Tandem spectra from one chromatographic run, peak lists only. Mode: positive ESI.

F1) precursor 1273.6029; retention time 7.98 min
Tall (25-100%) | 581.266; 637.321
Medium (5-25%) | 525.205
Short (0-5%) | 469.117

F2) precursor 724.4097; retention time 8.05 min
Tall (25-100%) | 637.317; 638.697; 664.300; 665.574; 675.283; 706.320; 707.145
Medium (5-25%) | 625.416; 634.177; 643.074; 659.380; 660.673; 666.326; 667.278; 679.342; 680.114; 690.443; 692.466

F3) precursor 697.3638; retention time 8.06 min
Tall (25-100%) | 637.387; 638.408; 659.282; 660.377; 688.602
Medium (5-25%) | 599.657; 616.002; 661.373; 667.366; 679.447
Short (0-5%) | 567.199; 573.205; 573.820; 615.209; 627.421; 639.326; 652.509; 653.685

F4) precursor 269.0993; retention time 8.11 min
Tall (25-100%) | 251.209; 252.312
Medium (5-25%) | 179.224; 185.164; 210.185; 211.190; 227.201; 239.278
Short (0-5%) | 127.136; 135.097; 137.157; 163.182; 170.164; 173.097; 186.918; 208.019; 214.954; 229.085

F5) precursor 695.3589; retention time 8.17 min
Tall (25-100%) | 610.360
Medium (5-25%) | 612.945; 635.309; 677.594
Short (0-5%) | 365.234; 575.375; 597.907; 600.140; 611.348; 637.298; 676.904; 678.610

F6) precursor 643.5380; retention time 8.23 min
Tall (25-100%) | 460.409; 504.423; 531.423; 615.572
Medium (5-25%) | 348.318; 530.403; 643.540
Short (0-5%) | 138.117; 140.094; 461.425; 503.667; 532.422; 583.464

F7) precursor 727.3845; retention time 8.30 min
Tall (25-100%) | 669.320
Medium (5-25%) | 610.389; 611.413; 643.021; 645.089; 682.945; 709.521; 710.429
Short (0-5%) | 372.445; 552.894; 642.195; 646.220; 650.959; 657.476; 659.363; 667.159; 670.088; 691.427

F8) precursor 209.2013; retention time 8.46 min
Tall (25-100%) | 139.111; 149.022; 167.055; 191.099
Medium (5-25%) | 135.081; 151.095
Short (0-5%) | 97.135; 109.107; 183.184

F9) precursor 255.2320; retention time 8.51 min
Tall (25-100%) | 196.206; 237.225; 255.229
Medium (5-25%) | 131.120; 177.171; 191.215; 195.243; 213.056; 219.267; 227.234
Short (0-5%) | 81.080; 85.088; 123.141; 126.087; 185.129; 201.098; 213.927; 225.249

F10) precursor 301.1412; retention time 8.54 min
Tall (25-100%) | 223.112; 301.137
Medium (5-25%) | 105.070
Short (0-5%) | 145.065; 245.079

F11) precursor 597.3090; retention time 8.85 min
Tall (25-100%) | 128.953; 357.144; 455.134
Medium (5-25%) | 124.123; 154.906; 202.944; 284.823; 284.831; 355.181; 385.654; 430.486; 457.946; 462.902; 480.216; 515.973; 534.848

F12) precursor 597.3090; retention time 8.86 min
Tall (25-100%) | 455.150; 513.150; 515.327; 537.089; 539.162; 553.155; 579.397
Medium (5-25%) | 387.176; 457.550; 477.518; 495.659; 512.182; 516.350; 524.591; 537.922; 541.402; 570.879; 585.510

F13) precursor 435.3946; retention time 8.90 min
Tall (25-100%) | 154.082; 171.100; 418.350
Medium (5-25%) | 239.118; 377.170; 379.209; 417.338
Short (0-5%) | 109.026; 317.275; 322.926; 351.070; 400.363

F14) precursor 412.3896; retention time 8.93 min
Tall (25-100%) | 128.954; 301.141; 311.294
Medium (5-25%) | 95.126; 189.014; 213.983; 240.852; 244.930; 268.892; 295.193; 392.085

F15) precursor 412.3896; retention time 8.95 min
Tall (25-100%) | 301.179; 311.223; 326.920; 352.252; 353.171; 354.187; 371.225; 394.273; 395.099
Medium (5-25%) | 133.958; 258.168; 331.066; 354.827; 367.261; 368.117; 368.930; 370.298; 376.153

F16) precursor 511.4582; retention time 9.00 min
Tall (25-100%) | 311.365; 312.294; 431.373
Medium (5-25%) | 230.177; 313.311; 426.412; 430.493; 432.380; 452.678; 453.297; 455.240; 493.464; 494.405; 502.739
Short (0-5%) | 244.180; 427.116; 429.084; 451.249

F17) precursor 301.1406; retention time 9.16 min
Tall (25-100%) | 301.141
Short (0-5%) | 245.078

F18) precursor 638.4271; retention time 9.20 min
Tall (25-100%) | 353.188; 354.191; 582.287
Medium (5-25%) | 165.031; 297.127; 525.223; 526.226; 581.281
Short (0-5%) | 229.099; 241.062; 242.064; 298.127; 393.089; 394.091

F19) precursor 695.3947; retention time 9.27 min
Tall (25-100%) | 581.279; 637.341
Medium (5-25%) | 353.188; 695.397
Short (0-5%) | 417.194; 525.221; 613.408

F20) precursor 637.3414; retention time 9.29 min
Tall (25-100%) | 353.188; 581.283; 637.342
Medium (5-25%) | 525.222
Short (0-5%) | 165.031; 241.062; 297.125; 525.155; 581.201

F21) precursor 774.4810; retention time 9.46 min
Tall (25-100%) | 599.499; 689.156; 690.002; 691.456; 692.342; 693.315; 711.482; 713.488; 714.428; 715.245; 716.586; 730.998; 757.657
Medium (5-25%) | 669.184; 718.514; 722.298; 730.121; 757.032

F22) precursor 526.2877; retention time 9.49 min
Tall (25-100%) | 167.980; 465.235; 526.288
Medium (5-25%) | 128.954; 483.247
Short (0-5%) | 185.990; 444.209

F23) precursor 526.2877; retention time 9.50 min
Tall (25-100%) | 465.283
Medium (5-25%) | 444.235; 445.144; 466.458; 471.255; 508.165; 509.388
Short (0-5%) | 168.110; 327.262; 436.469; 439.250; 440.912; 467.251; 468.273; 470.043; 481.728; 485.341

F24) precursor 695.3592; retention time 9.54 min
Tall (25-100%) | 460.257; 461.260
Medium (5-25%) | 128.954; 502.266; 504.282
Short (0-5%) | 114.978; 195.840; 238.922; 274.100; 327.108; 357.225; 359.920; 479.835; 486.803; 505.289; 562.113; 642.806

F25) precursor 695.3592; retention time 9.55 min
Tall (25-100%) | 460.255; 461.279; 502.337; 504.429; 505.409; 613.440; 637.305; 677.289
Medium (5-25%) | 414.352; 457.253; 503.364; 531.112; 597.750; 610.242; 635.262; 650.646; 652.034; 678.201

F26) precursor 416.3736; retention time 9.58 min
Tall (25-100%) | 297.279; 416.373

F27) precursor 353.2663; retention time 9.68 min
Tall (25-100%) | 230.114; 335.353
Medium (5-25%) | 142.182; 199.165; 225.068; 269.086; 271.051; 293.022; 295.246; 299.293; 317.354; 336.257
Short (0-5%) | 123.107; 153.099; 166.180; 231.026; 303.132; 319.233

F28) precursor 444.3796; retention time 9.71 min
Tall (25-100%) | 173.198; 174.056; 175.166; 302.239; 325.344; 341.323; 359.331; 362.308; 363.119; 384.270; 400.092; 402.193; 426.770
Medium (5-25%) | 289.242; 304.288; 319.180; 358.274; 387.285

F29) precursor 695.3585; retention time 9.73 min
Tall (25-100%) | 597.410; 610.033; 611.018; 613.113; 614.119; 637.254; 651.466; 677.487
Medium (5-25%) | 315.123; 575.395; 581.157; 634.704; 635.594; 636.467; 652.081; 653.186; 678.700; 686.920

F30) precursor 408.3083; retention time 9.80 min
Tall (25-100%) | 248.162; 250.178; 266.173; 267.176; 408.305
Medium (5-25%) | 94.026; 108.042; 128.954; 136.073; 150.090; 164.105; 178.120; 192.136; 206.152; 221.175; 249.166; 268.179; 390.297

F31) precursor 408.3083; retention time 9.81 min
Tall (25-100%) | 221.118; 249.124; 250.146; 266.126; 362.276
Medium (5-25%) | 220.124; 222.135; 248.125; 267.179; 294.104; 334.315; 406.236
Short (0-5%) | 206.154; 390.224

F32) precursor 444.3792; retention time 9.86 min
Tall (25-100%) | 250.004; 257.201; 285.237; 359.178; 360.121; 362.941; 384.432; 385.307; 387.259; 436.280
Medium (5-25%) | 134.021; 213.170; 337.299; 370.395; 399.848; 426.208; 427.400; 429.367

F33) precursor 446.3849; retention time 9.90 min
Tall (25-100%) | 361.038; 388.183; 428.159; 429.312; 430.078; 431.005
Medium (5-25%) | 128.988; 221.145; 280.240; 362.219; 386.111; 387.240; 388.976; 390.191; 400.296; 402.220; 403.147; 411.297

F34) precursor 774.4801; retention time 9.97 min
Tall (25-100%) | 571.841; 634.034; 689.086; 690.260; 692.251; 693.201; 711.447; 714.293; 715.331; 716.554; 717.291; 731.272; 756.264; 756.989; 757.676; 761.102; 765.005
Medium (5-25%) | 748.047

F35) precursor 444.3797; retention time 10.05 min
Tall (25-100%) | 173.033; 175.028
Medium (5-25%) | 128.953; 132.007; 156.007; 174.027; 174.039; 311.295; 386.239
Short (0-5%) | 130.896; 132.990; 134.002; 218.145; 273.049; 280.900; 300.281; 347.264; 386.197

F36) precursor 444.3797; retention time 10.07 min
Tall (25-100%) | 172.997; 173.991; 175.077; 325.379; 359.110; 360.052; 362.998; 386.233; 387.259; 401.016; 403.120; 426.309; 427.227; 429.037
Medium (5-25%) | 311.367; 384.284; 385.147; 399.157

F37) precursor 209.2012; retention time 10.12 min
Tall (25-100%) | 139.180; 149.107; 167.095; 191.049
Medium (5-25%) | 124.127; 151.162; 163.182
Short (0-5%) | 103.073; 111.138; 121.147; 129.102; 135.030; 139.941; 165.152; 168.008

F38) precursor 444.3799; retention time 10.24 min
Tall (25-100%) | 173.178; 174.054; 286.183; 296.210; 311.331; 321.096; 359.029; 360.151; 362.957; 384.218; 385.262; 386.002; 387.003; 403.287; 404.387; 426.171; 427.355; 429.119

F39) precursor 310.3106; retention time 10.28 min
Tall (25-100%) | 228.247
Medium (5-25%) | 229.152; 292.263; 293.333
Short (0-5%) | 223.044; 225.993; 282.157

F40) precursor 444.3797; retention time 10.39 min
Tall (25-100%) | 362.875; 384.416; 385.370; 386.148; 386.872; 388.050; 400.192; 419.183; 422.201; 426.266; 427.111
Medium (5-25%) | 200.963; 316.859; 341.340; 383.046; 404.189; 404.981; 429.201

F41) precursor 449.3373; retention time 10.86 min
Tall (25-100%) | 363.990; 365.037; 366.780; 389.174; 390.254; 391.217; 431.405
Medium (5-25%) | 128.928; 290.205; 291.170; 344.838; 352.031; 378.168; 387.029; 392.215; 404.934; 413.152; 440.769

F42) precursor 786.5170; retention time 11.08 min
Tall (25-100%) | 480.115; 601.609; 701.201; 702.156; 704.023; 705.589; 727.889; 728.794; 742.802; 768.551; 769.383
Medium (5-25%) | 405.402; 478.762; 631.867; 704.743; 726.716; 729.540; 779.558

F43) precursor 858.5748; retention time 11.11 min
Tall (25-100%) | 308.101; 552.469; 553.235; 574.291; 717.581; 757.355; 771.561; 772.969; 773.654; 774.331; 776.534; 777.404; 798.535; 799.410; 800.727; 814.368; 840.528
Medium (5-25%) | 775.304

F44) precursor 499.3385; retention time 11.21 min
Tall (25-100%) | 107.967; 164.921; 323.224; 329.242
Medium (5-25%) | 167.971; 251.958; 258.136; 295.175; 409.845

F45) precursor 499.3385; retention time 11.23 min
Tall (25-100%) | 414.204
Medium (5-25%) | 215.147; 329.269; 332.287; 357.248; 415.183; 417.181; 423.267; 439.322; 440.745; 441.435; 463.348; 481.395; 482.396; 490.524
Short (0-5%) | 165.031; 387.109; 442.466

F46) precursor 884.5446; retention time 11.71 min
Tall (25-100%) | 227.203; 287.125; 385.367; 595.653; 621.609; 799.175; 800.272; 802.490; 803.255; 811.657; 824.414; 826.487; 837.358; 840.098; 841.282; 853.749; 862.467; 867.286

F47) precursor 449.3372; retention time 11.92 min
Tall (25-100%) | 140.948; 363.962; 365.139; 366.980; 389.238; 391.246; 393.068; 405.035; 413.047; 431.359; 440.798
Medium (5-25%) | 129.040; 299.718; 367.985; 392.390; 411.272; 432.369; 433.035

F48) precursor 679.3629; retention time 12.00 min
Tall (25-100%) | 621.326
Medium (5-25%) | 165.065; 499.298; 563.541; 594.115; 595.002; 597.094; 623.322; 630.126; 634.884; 661.579; 662.428
Short (0-5%) | 679.362

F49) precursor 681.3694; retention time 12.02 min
Tall (25-100%) | 621.216; 622.333
Medium (5-25%) | 419.026; 623.316; 639.311; 654.791; 663.157; 681.375
Short (0-5%) | 415.344; 423.278; 546.877; 566.296; 578.465; 596.238; 599.208; 605.174; 625.162; 664.420

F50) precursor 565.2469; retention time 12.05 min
Tall (25-100%) | 509.131
Medium (5-25%) | 271.235; 279.045; 335.112; 453.089
Short (0-5%) | 215.086; 241.135

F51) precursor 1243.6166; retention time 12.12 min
Tall (25-100%) | 621.254; 622.278; 623.338
Short (0-5%) | 510.208; 565.189

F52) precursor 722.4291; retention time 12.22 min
Tall (25-100%) | 621.215; 660.462; 665.308; 705.488
Medium (5-25%) | 309.281; 390.426; 442.114; 471.120; 509.262; 637.175; 659.214; 662.539; 664.434; 681.517; 693.966; 696.000; 699.299; 704.604

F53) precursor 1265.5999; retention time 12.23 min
Tall (25-100%) | 643.340; 644.327; 645.321

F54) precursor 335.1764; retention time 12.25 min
Tall (25-100%) | 243.177; 271.269; 279.122
Medium (5-25%) | 213.145; 223.071; 277.248; 281.132
Short (0-5%) | 159.109; 193.056; 197.041; 199.209; 205.027; 215.191; 269.291; 279.922; 283.156; 295.184

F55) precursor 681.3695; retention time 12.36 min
Tall (25-100%) | 262.253; 263.256
Medium (5-25%) | 112.974; 128.953; 148.930; 163.868; 181.876; 258.795; 280.262; 324.878; 391.945; 449.463; 609.960; 651.870; 656.910

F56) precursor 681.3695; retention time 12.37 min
Tall (25-100%) | 262.324; 263.236; 500.536; 501.531; 518.559; 519.581; 663.765
Medium (5-25%) | 446.752; 502.698; 503.653; 565.205; 596.360; 597.033; 599.190; 600.033; 621.088; 623.332; 673.288

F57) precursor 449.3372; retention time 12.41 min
Tall (25-100%) | 128.971; 141.071; 290.173; 364.884; 366.982; 390.234; 391.029; 431.205; 432.202; 433.244; 438.434
Medium (5-25%) | 142.120; 307.020; 309.226; 364.062; 375.137; 389.229; 407.422

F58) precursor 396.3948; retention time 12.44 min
Tall (25-100%) | 128.953; 223.052; 337.239
Medium (5-25%) | 97.854; 111.960; 159.081; 178.912; 228.900; 241.062; 303.020; 321.925; 364.055; 391.099

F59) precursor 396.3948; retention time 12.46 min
Tall (25-100%) | 223.153; 311.358; 315.072; 337.335; 338.323; 338.990; 355.147; 378.450; 379.438
Medium (5-25%) | 232.152; 273.192; 293.938; 298.362; 324.133; 336.340; 341.327; 352.092; 353.152

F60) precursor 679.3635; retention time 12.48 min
Tall (25-100%) | 594.265; 597.108; 621.297; 661.484; 662.506
Medium (5-25%) | 577.082; 580.245; 592.419; 598.043; 599.113; 619.296; 623.472; 634.976; 638.111; 644.301; 660.706; 664.330; 670.661

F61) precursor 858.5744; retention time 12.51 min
Tall (25-100%) | 720.537
Medium (5-25%) | 128.953; 184.074; 450.324; 455.199; 456.189; 479.190; 550.100; 558.484; 832.797
Short (0-5%) | 102.005; 119.037; 130.921; 180.859; 189.841; 633.844

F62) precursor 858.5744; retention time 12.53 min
Tall (25-100%) | 720.518
Medium (5-25%) | 479.043; 503.219; 504.214; 623.493; 673.622; 770.762; 771.491; 773.055; 774.374; 776.219; 777.204; 790.352; 798.690; 814.705; 840.465
Short (0-5%) | 687.491; 778.436

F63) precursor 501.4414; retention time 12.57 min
Tall (25-100%) | 337.146; 343.180; 416.983; 419.051; 441.082; 442.537; 443.219; 444.137; 445.433; 457.128; 483.475; 484.271
Medium (5-25%) | 175.085; 263.271; 383.086; 416.137; 419.859; 438.033

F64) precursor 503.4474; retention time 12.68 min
Tall (25-100%) | 418.969; 420.925; 445.041; 459.040; 485.278; 486.321
Medium (5-25%) | 128.947; 221.118; 349.419; 363.017; 415.138; 417.971; 443.308; 446.174; 459.928; 462.754; 473.858; 494.926

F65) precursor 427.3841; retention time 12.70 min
Tall (25-100%) | 409.352
Medium (5-25%) | 177.129; 178.130; 190.149; 192.152; 217.225; 218.198; 219.177; 229.159; 230.175; 231.203; 232.228; 233.247; 258.197; 285.264; 286.248; 287.280; 408.368

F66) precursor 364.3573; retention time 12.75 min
Tall (25-100%) | 100.090; 247.267; 282.213
Medium (5-25%) | 83.087; 167.984; 182.108; 196.140; 210.172; 224.154; 238.196; 252.154; 265.195; 266.294; 280.226; 294.221; 308.243; 322.243
Short (0-5%) | 149.184

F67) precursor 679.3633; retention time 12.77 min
Tall (25-100%) | 594.151; 597.385; 618.972; 661.459; 662.471
Medium (5-25%) | 290.782; 309.318; 335.262; 488.826; 581.601; 595.209; 620.695; 621.512; 622.268; 628.552; 653.551; 658.910; 667.896

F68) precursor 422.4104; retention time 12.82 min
Tall (25-100%) | 362.908; 367.283; 404.235; 405.279
Medium (5-25%) | 253.898; 311.236; 337.354; 339.984; 340.973; 361.671; 364.992; 378.226; 379.284; 380.826; 387.327; 391.099; 398.912; 413.351

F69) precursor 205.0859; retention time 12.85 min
Tall (25-100%) | 135.117; 162.127; 164.920; 178.960; 205.087
Medium (5-25%) | 141.986; 148.061; 149.038; 196.912

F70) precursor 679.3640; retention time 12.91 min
Tall (25-100%) | 184.095; 596.923; 661.581; 662.486
Medium (5-25%) | 229.874; 265.201; 417.929; 453.155; 488.296; 551.640; 593.707; 594.858; 597.907; 619.081; 621.175; 623.402; 644.453; 670.668

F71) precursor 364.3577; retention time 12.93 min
Tall (25-100%) | 100.085; 247.268; 280.257; 282.204
Medium (5-25%) | 109.113; 135.151; 177.214; 196.161; 210.220; 224.191; 238.201; 252.256; 265.286; 272.123; 283.093; 294.331; 308.284; 346.240

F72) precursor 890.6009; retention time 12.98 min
Tall (25-100%) | 487.218; 505.231; 506.230; 509.204; 510.206; 527.216
Medium (5-25%) | 218.266; 265.930; 266.001; 346.297; 433.415; 442.346; 505.784; 511.224; 528.216; 586.376; 686.908; 787.876

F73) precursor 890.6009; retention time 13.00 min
Tall (25-100%) | 487.135; 488.294; 507.117; 509.204; 510.258
Medium (5-25%) | 385.376; 505.292; 511.180; 512.192; 686.162; 802.763; 803.632; 805.361; 808.495; 809.305; 828.253; 830.293; 832.837

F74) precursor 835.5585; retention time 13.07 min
Tall (25-100%) | 219.174; 308.124; 364.187
Medium (5-25%) | 163.112; 235.993; 252.062; 336.192
Short (0-5%) | 120.966; 179.107; 184.073

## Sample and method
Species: Homo sapiens
Mass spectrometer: LTQ Orbitrap Velos
Study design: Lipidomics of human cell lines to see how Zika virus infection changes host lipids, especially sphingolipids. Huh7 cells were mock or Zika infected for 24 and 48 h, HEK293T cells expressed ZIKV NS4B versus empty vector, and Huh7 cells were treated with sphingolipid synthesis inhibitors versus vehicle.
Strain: Huh7 cell line
Material: cultured cells (lipid extract)
Time: 24 h post infection
Treatment: Zika virus infection
Method: positive ion mode lipidomics, LC-MS/MS
Data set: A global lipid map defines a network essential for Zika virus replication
